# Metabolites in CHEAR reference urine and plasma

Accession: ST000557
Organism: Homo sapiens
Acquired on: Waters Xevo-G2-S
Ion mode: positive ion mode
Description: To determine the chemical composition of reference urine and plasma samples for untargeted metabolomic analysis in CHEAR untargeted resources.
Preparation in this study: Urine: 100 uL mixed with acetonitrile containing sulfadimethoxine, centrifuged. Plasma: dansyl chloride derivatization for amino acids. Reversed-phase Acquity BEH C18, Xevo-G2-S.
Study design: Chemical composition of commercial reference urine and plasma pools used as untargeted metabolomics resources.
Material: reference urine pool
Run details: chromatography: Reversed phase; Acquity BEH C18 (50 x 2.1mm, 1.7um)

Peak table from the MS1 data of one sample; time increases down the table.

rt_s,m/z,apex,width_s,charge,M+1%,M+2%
470,382.102,1.3e2,7,-,-,-
471,304.121,1.9e2,10,-,-,-
471,233.077,1.4e2,10,-,-,-
472,365.297,3.2e2,10,-,-,-
472,321.132,2.4e2,7,-,-,-
472,615.214,2.4e2,7,-,-,-
472,339.345,2.2e2,12,-,-,-
472,366.092,1.7e2,11,-,-,-
472,723.620,1.3e2,11,-,-,-
473,707.263,5.8e2,6,1,31,-
473,338.343,5.2e2,7,-,-,-
473,680.289,3.7e2,6,-,-,-
473,367.154,3.5e2,9,-,-,-
473,367.172,2.1e2,6,-,-,-
473,279.055,1.6e2,10,-,-,-
474,707.297,5.3e2,10,-,-,-
474,118.204,3.7e2,8,-,-,-
474,333.157,2.7e2,3,-,-,-
474,399.256,2.7e2,11,-,-,-
474,353.051,2.7e2,6,-,-,-
474,281.100,2.1e2,7,-,-,-
474,124.093,1.8e2,9,-,-,-
474,143.070,1.2e2,7,-,-,-
475,332.170,4.0e2,4,-,-,-
475,366.394,2.0e2,16,-,-,-
475,367.121,1.6e2,6,-,-,-
475,91.054,1.1e2,8,-,-,-
476,194.120,5.3e2,23,-,-,-
476,365.290,3.8e2,10,1,29,-
476,133.064,2.3e2,7,-,-,-
476,316.109,2.2e2,13,-,-,-
476,723.573,1.5e2,6,-,-,-
477,275.081,5.5e2,8,-,-,-
477,615.204,3.8e2,5,-,-,-
477,354.093,2.2e2,5,-,-,-
477,280.304,1.8e2,8,-,-,-
477,146.987,1.4e2,4,-,-,-
478,338.003,6.7e2,8,-,-,-
478,367.131,3.9e2,6,-,-,-
478,473.279,3.3e2,9,-,-,-
478,145.081,1.8e2,18,-,-,-
478,475.288,1.3e2,6,-,-,-
479,275.094,6.7e2,14,-,-,-
479,119.067,4.7e2,14,-,-,-
479,366.379,3.8e2,4,-,-,-
479,316.142,2.7e2,12,-,-,-
479,151.069,2.2e2,6,-,-,-
479,149.374,1.9e2,9,-,-,-
479,643.223,1.8e2,8,-,-,-
479,361.176,1.4e2,7,-,-,-
479,344.141,1.4e2,4,-,-,-
480,652.200,5.1e2,21,-,-,-
480,200.205,3.5e2,4,-,-,-
480,440.402,1.8e2,6,-,-,-
